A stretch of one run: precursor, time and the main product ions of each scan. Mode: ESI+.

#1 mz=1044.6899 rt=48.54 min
(882.5865,100) / (449.6722,46) / (106.8850,44) / (903.5852,35) / (281.9171,34) / (484.3319,33) / (517.8838,31) / (477.0532,31) / (600.1278,31) / (286.7599,31) / (224.7930,30) / (174.7918,29) / (408.1036,29) / (532.7086,28)

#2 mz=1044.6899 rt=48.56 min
(882.7209,100) / (557.5975,93) / (558.6180,83) / (556.6462,56) / (720.7203,37) / (882.0172,28) / (539.6154,24) / (1026.7673,19) / (883.7086,17) / (719.7428,16) / (540.5540,15) / (718.8182,11) / (538.7195,10) / (844.8152,5)

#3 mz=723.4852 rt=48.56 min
(540.4744,100) / (664.4658,34) / (146.9814,18) / (184.0728,13)

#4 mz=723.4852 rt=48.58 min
(664.5526,100) / (705.3787,13) / (706.6136,10) / (663.5946,7) / (625.5770,6) / (665.5763,4)

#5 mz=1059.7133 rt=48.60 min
(726.6980,100) / (1042.8976,61) / (907.1556,47) / (1051.0013,46) / (573.5656,45) / (725.8632,43) / (792.6163,37) / (825.5653,32) / (1001.6882,30) / (897.6293,28) / (667.4380,27) / (905.7443,25) / (983.0969,22) / (691.4807,22)

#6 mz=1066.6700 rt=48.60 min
(1066.6749,100) / (903.6180,45) / (904.6220,40) / (902.6160,8) / (527.1567,3) / (741.5662,2) / (528.1608,2)

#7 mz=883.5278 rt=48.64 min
(623.5532,100) / (282.9472,85) / (601.5673,38) / (641.5855,8) / (624.1695,5)

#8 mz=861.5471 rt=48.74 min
(699.6029,100) / (776.6869,33) / (601.6158,20) / (843.6942,17) / (497.2704,15) / (479.3425,13) / (844.8412,10) / (774.5375,9) / (501.4150,8) / (802.5566,7) / (298.9947,7) / (700.4384,6) / (676.6946,6) / (801.6199,6)

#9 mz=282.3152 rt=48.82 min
(265.2498,100) / (264.2070,41) / (247.3072,39) / (210.1915,19) / (239.1871,18) / (225.2068,13) / (240.1804,11) / (208.2465,10) / (207.1601,9) / (195.0721,9) / (183.1967,9) / (191.1633,7) / (166.1258,7) / (212.2393,7)

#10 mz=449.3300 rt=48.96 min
(291.1663,100) / (290.1526,81) / (431.5045,64) / (141.1247,49) / (142.1209,34) / (85.1048,31) / (289.1971,20) / (309.1787,20) / (308.2637,18) / (433.1228,9) / (123.1572,6) / (148.9917,6) / (432.3940,5) / (389.2663,5)

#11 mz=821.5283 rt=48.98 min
(483.2460,100) / (459.2563,57) / (457.2160,19) / (485.2615,17) / (803.5846,11) / (385.2321,6)

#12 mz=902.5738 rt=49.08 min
(146.9815,100) / (844.5133,74) / (817.4848,55) / (569.4567,46) / (106.8847,41) / (851.9142,34) / (520.0904,33) / (260.7312,31) / (225.1208,31) / (596.0839,31) / (640.7126,30) / (132.1181,29) / (374.2142,29) / (363.7405,29)

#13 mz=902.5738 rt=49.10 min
(752.6670,100) / (844.7129,76) / (726.6285,42) / (817.6836,36) / (782.7203,36) / (885.7964,29) / (884.9855,26) / (866.7552,26) / (815.6926,23) / (804.6033,17) / (648.3737,16) / (717.8943,14) / (816.7438,13) / (781.6337,12)

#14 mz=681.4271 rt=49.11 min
(513.2391,100) / (481.2122,88) / (537.2750,77) / (457.1766,32) / (535.2969,24) / (569.3015,24) / (591.3581,24) / (425.1512,19) / (439.2025,19) / (479.2338,18) / (647.4223,15) / (184.0726,14) / (495.2687,13) / (593.3362,11)

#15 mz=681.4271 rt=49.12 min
(625.3773,100) / (569.3040,15) / (647.4614,12) / (626.0571,6)

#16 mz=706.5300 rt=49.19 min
(184.0729,100) / (185.0766,25) / (186.0773,11)

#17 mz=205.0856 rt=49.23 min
(149.0625,100) / (188.1343,49) / (187.1340,38) / (163.0422,26) / (147.0568,16) / (135.1215,12) / (123.1189,8) / (121.0472,8) / (188.8704,7) / (162.0912,6) / (134.1161,6) / (145.0379,5) / (148.0937,5) / (104.0326,4)

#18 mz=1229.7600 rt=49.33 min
(1212.0873,100) / (1144.4077,78) / (1026.8843,52) / (1213.2800,52) / (973.6963,48) / (667.4378,46) / (1109.9374,44) / (1170.5215,43) / (981.3936,43) / (389.3899,35) / (571.2791,34) / (1023.8768,33) / (1029.7249,31) / (1067.6418,30)

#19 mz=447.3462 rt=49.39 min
(289.1095,100) / (141.0897,53) / (307.1986,16) / (85.1113,13) / (99.1022,12) / (148.9965,7)

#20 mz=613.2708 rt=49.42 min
(596.2038,100) / (239.2245,44) / (339.8578,24) / (594.8593,5)

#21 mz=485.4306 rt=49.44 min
(485.4328,100) / (467.3877,49) / (468.3409,37) / (425.3746,20) / (359.3526,13) / (427.3930,12) / (233.2071,9) / (429.4152,8) / (397.0646,7) / (448.8121,7) / (343.7434,6) / (323.3679,5) / (342.4130,5) / (395.4016,5)

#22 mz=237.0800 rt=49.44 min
(195.0357,100) / (116.9678,53) / (237.0826,15) / (134.9783,8)

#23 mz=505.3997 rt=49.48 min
(487.5217,100) / (445.4265,33) / (496.9285,28) / (488.5636,15) / (418.4005,13) / (417.1410,13) / (393.4400,12) / (447.4764,11) / (469.3488,10) / (174.1828,8) / (471.3564,8) / (399.9548,8) / (169.0326,7) / (483.6995,6)

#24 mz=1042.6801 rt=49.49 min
(1024.7806,100) / (537.6920,12) / (556.5585,11) / (538.5856,10) / (880.8954,9) / (862.8206,5) / (1025.6410,4)

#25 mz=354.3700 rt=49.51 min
(103.0631,100) / (175.0881,60) / (337.2709,34) / (336.3598,11)

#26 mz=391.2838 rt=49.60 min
(148.9969,100) / (279.1771,99) / (113.0961,36) / (167.0449,18) / (261.1436,15) / (71.0876,12)

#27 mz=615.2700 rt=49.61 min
(598.3046,100) / (597.5942,32) / (239.1979,27) / (342.0062,17) / (240.2456,12) / (339.9295,8) / (241.2724,8)

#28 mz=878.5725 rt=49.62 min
(287.0545,100) / (820.6299,80) / (793.6584,45) / (861.6740,34) / (860.9296,33) / (818.6667,19) / (819.7535,17) / (791.6508,17) / (776.9177,9) / (743.6161,8) / (780.7141,7) / (821.4885,7) / (834.7852,7) / (846.8672,6)

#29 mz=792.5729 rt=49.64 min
(733.5002,100) / (516.3568,71) / (607.6597,42) / (435.2666,35) / (775.6676,25) / (538.3064,25) / (609.5460,20) / (774.7025,20) / (705.5389,20) / (463.3096,17) / (783.7784,15) / (651.6931,13) / (729.5540,11) / (542.4027,11)

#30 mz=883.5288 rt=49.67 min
(623.5904,100) / (282.9830,55) / (601.5765,25) / (641.5397,5)

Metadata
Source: Homo sapiens
Mass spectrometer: LTQ Orbitrap Velos
Preparation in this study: MPLEx chloroform/methanol extraction; lipid (organic) phase analysed by LC-MS/MS on LTQ Orbitrap Velos, positive mode, HSS T3 column.
Treatment: mock infection
Material: primary human airway epithelial cells
Time: 36 h
Method: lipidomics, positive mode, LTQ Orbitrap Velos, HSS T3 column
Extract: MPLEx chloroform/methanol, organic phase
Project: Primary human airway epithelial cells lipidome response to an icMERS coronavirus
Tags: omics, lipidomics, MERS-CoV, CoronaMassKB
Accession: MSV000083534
